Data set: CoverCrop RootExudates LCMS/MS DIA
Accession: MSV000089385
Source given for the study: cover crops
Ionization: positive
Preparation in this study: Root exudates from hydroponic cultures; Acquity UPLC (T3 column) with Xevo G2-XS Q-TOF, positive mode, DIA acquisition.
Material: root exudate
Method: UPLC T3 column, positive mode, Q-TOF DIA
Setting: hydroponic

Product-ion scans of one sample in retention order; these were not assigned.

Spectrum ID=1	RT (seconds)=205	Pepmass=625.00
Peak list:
70.0652 / 44; 86.0964 / 87; 91.0547 / 39; 116.0701 / 40;
120.0809 / 69; 128.0507 / 60; 146.0602 / 58; 156.0781 / 46;
175.1187 / 80; 181.0763 / 59; 191.0810 / 61; 196.0880 / 48;
201.1292 / 43; 207.0657 / 57; 229.1188 / 51; 243.1475 / 37;
245.1861 / 38; 251.0927 / 38; 315.1704 / 52; 348.1334 / 72;
349.1835 / 999; 350.1866 / 149; 363.1634 / 43; 383.1132 / 60;
394.2311 / 61; 496.2444 / 52; 503.2501 / 319; 504.2542 / 87

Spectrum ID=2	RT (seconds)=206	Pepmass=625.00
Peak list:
70.0657 / 108; 86.0969 / 172; 91.0547 / 87; 116.0703 / 105;
117.0580 / 86; 120.0810 / 184; 128.0499 / 95; 130.0513 / 99;
146.0601 / 137; 156.0771 / 103; 175.1192 / 174; 181.0797 / 96;
191.0813 / 139; 201.1299 / 101; 207.0666 / 142; 229.1201 / 151;
251.0921 / 94; 279.0941 / 80; 347.1223 / 86; 348.1340 / 174;
349.1835 / 999; 350.1871 / 151; 383.1125 / 149; 394.2310 / 180;
496.2453 / 110; 503.2502 / 416; 504.2538 / 119; 506.3313 / 86

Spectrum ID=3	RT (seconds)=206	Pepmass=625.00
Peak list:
70.0657 / 280; 86.0970 / 420; 91.0542 / 267; 116.0704 / 269;
117.0585 / 278; 120.0810 / 608; 130.0513 / 252; 130.0651 / 239;
146.0596 / 406; 156.0772 / 319; 175.1187 / 526; 177.0559 / 248;
191.0815 / 445; 201.1263 / 318; 207.0661 / 416; 221.0824 / 250;
229.1190 / 507; 251.0922 / 290; 275.1177 / 245; 348.1342 / 562;
349.1835 / 999; 383.1133 / 455; 394.2310 / 603; 496.2442 / 324;
503.2508 / 921; 504.2537 / 262; 506.3318 / 273; 532.2302 / 274

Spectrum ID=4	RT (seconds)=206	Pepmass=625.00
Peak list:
70.0658 / 305; 86.0965 / 366; 91.0542 / 272; 116.0700 / 237;
120.0814 / 585; 127.0393 / 209; 145.0537 / 217; 146.0604 / 363;
156.0782 / 254; 175.1190 / 488; 177.0558 / 218; 191.0819 / 535;
201.1246 / 209; 207.0661 / 359; 221.0801 / 215; 229.1190 / 556;
251.0932 / 270; 275.1176 / 243; 347.1222 / 394; 348.1339 / 541;
349.1841 / 255; 383.1136 / 413; 394.2314 / 601; 496.2446 / 254;
503.2506 / 999; 504.2539 / 304; 506.3317 / 232; 532.2307 / 271

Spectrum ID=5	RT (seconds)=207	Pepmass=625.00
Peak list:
70.0657 / 239; 86.0967 / 272; 91.0539 / 176; 115.0544 / 150;
116.0705 / 169; 117.0585 / 186; 120.0808 / 481; 146.0600 / 295;
156.0781 / 205; 175.1187 / 393; 177.0554 / 206; 191.0813 / 631;
207.0662 / 291; 221.0810 / 217; 229.1186 / 475; 251.0928 / 209;
275.1179 / 165; 325.1388 / 178; 347.1212 / 440; 348.1335 / 481;
383.1136 / 327; 394.2307 / 500; 496.2430 / 186; 503.2498 / 999;
504.2531 / 289; 506.3312 / 186; 532.2325 / 210; 538.3223 / 173

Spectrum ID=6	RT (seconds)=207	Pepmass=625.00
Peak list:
70.0653 / 212; 86.0969 / 272; 91.0543 / 213; 117.0577 / 153;
120.0811 / 502; 130.0511 / 178; 146.0608 / 294; 156.0778 / 193;
175.1188 / 383; 177.0547 / 180; 191.0816 / 693; 207.0665 / 274;
221.0815 / 201; 229.1185 / 520; 251.0920 / 232; 275.1198 / 186;
307.1278 / 169; 325.1393 / 173; 347.1212 / 448; 348.1335 / 457;
383.1134 / 317; 394.2310 / 504; 496.2439 / 158; 503.2505 / 999;
504.2548 / 284; 506.3308 / 212; 532.2328 / 222; 538.3229 / 202

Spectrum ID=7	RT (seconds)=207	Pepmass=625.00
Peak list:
70.0655 / 226; 86.0970 / 272; 91.0546 / 217; 117.0584 / 177;
120.0811 / 595; 122.0243 / 167; 146.0607 / 304; 156.0772 / 175;
175.1185 / 400; 177.0550 / 238; 191.0820 / 562; 207.0664 / 314;
215.1396 / 176; 221.0828 / 185; 229.1187 / 690; 251.0920 / 270;
275.1177 / 184; 347.1216 / 386; 348.1341 / 490; 383.1132 / 344;
392.2152 / 213; 394.2307 / 600; 496.2445 / 198; 503.2509 / 999;
504.2545 / 269; 506.3323 / 203; 532.2372 / 232; 538.3239 / 263

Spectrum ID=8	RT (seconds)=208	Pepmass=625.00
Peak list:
70.0653 / 233; 86.0969 / 318; 91.0543 / 207; 116.0695 / 176;
120.0811 / 613; 130.0519 / 213; 146.0606 / 316; 156.0763 / 200;
167.0689 / 205; 175.1189 / 398; 177.0553 / 256; 191.0814 / 289;
207.0654 / 286; 229.1187 / 782; 251.0922 / 207; 275.1178 / 176;
347.1207 / 198; 348.1341 / 465; 383.1135 / 370; 392.2162 / 240;
394.2311 / 702; 433.2037 / 204; 496.2450 / 206; 503.2504 / 999;
504.2538 / 279; 506.3321 / 223; 532.2342 / 240; 538.3232 / 333

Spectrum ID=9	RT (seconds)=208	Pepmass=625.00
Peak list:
70.0651 / 243; 86.0967 / 337; 91.0545 / 225; 108.0807 / 171;
116.0704 / 175; 120.0809 / 619; 146.0602 / 315; 156.0772 / 207;
175.1193 / 450; 176.0708 / 204; 177.0553 / 277; 207.0665 / 315;
229.1188 / 999; 251.0919 / 228; 275.1181 / 185; 348.1340 / 480;
383.1133 / 367; 392.2152 / 169; 394.2310 / 822; 395.2347 / 177;
433.2024 / 212; 477.1574 / 229; 496.2430 / 252; 503.2501 / 991;
504.2534 / 272; 506.3310 / 240; 532.2339 / 238; 538.3228 / 406

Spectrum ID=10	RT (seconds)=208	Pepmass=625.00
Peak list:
70.0655 / 208; 86.0966 / 260; 91.0542 / 177; 116.0704 / 156;
120.0811 / 515; 127.0405 / 180; 130.0627 / 168; 146.0603 / 286;
156.0782 / 182; 175.1188 / 365; 176.0703 / 221; 177.0552 / 261;
207.0662 / 252; 215.1393 / 185; 229.1186 / 894; 251.0908 / 167;
348.1352 / 402; 375.1270 / 153; 383.1132 / 300; 394.2308 / 707;
433.2059 / 153; 477.1590 / 288; 496.2452 / 217; 503.2499 / 999;
504.2538 / 288; 506.3321 / 214; 532.2363 / 185; 538.3235 / 405

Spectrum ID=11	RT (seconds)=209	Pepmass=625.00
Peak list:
70.0655 / 99; 86.0965 / 128; 91.0547 / 94; 108.0814 / 77;
114.0949 / 81; 120.0811 / 248; 146.0605 / 149; 156.0776 / 83;
175.1187 / 191; 176.0704 / 105; 177.0558 / 246; 207.0667 / 132;
215.1390 / 90; 229.1187 / 502; 251.0910 / 97; 275.1196 / 80;
348.1346 / 196; 383.1125 / 146; 394.2310 / 388; 433.2018 / 108;
477.1588 / 109; 496.2438 / 125; 503.2498 / 999; 504.2524 / 246;
506.3310 / 112; 532.2372 / 89; 538.3223 / 218; 603.2299 / 108

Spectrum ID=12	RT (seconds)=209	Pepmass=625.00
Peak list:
70.0657 / 50; 86.0967 / 69; 91.0545 / 48; 108.0809 / 48;
114.0971 / 66; 120.0810 / 168; 146.0609 / 76; 156.0766 / 45;
175.1185 / 102; 176.0711 / 49; 177.0549 / 221; 207.0658 / 73;
229.1185 / 286; 251.0919 / 74; 348.1352 / 97; 383.1136 / 77;
394.2311 / 231; 395.2339 / 51; 409.1838 / 47; 433.2022 / 71;
496.2433 / 84; 503.2502 / 999; 504.2537 / 270; 505.2565 / 47;
506.3310 / 73; 532.2392 / 67; 538.3234 / 142; 603.2294 / 82
